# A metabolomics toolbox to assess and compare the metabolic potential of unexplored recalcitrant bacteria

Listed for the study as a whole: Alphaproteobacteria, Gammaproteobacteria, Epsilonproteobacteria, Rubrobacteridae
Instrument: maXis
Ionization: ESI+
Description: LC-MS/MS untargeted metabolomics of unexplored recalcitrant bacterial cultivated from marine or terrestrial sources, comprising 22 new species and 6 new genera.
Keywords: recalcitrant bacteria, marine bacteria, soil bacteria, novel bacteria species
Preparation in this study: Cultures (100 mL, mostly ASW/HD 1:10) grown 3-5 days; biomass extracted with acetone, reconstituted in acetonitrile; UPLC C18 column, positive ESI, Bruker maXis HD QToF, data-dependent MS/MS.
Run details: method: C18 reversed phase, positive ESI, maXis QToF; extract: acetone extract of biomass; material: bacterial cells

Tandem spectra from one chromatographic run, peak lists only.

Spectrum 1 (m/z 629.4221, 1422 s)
          MZ          int
    227.2004            2
    309.2781            1
    629.4228          100

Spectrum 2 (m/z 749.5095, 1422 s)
          MZ          int
    749.5098          100

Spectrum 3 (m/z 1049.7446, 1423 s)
          MZ          int
    769.5060            2
    770.5085            1
   1049.7455          100

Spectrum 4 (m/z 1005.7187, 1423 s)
          MZ          int
    725.4783            1
    726.4825            1
   1005.7183          100

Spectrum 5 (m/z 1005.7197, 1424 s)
          MZ          int
    725.4807            1
    726.4822            1
   1005.7181          100

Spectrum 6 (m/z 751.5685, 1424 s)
          MZ          int
    749.5093           25
    751.5674          100

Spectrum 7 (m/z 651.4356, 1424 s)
          MZ          int
    227.1998            1
    309.2791            1
    620.4177            1
    651.4352          100

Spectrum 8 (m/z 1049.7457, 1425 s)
          MZ          int
    769.5057            4
    770.5067            2
   1049.7444          100

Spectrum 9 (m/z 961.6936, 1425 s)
          MZ          int
    681.4558            1
    961.6927          100

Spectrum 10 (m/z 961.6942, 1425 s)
          MZ          int
    681.4516            1
    961.6943          100

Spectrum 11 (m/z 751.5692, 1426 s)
          MZ          int
    651.4316            1
    651.9387            1
    749.5107            9
    751.5689          100

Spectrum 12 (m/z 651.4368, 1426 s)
          MZ          int
    227.2009            2
    309.2791            2
    651.4358          100
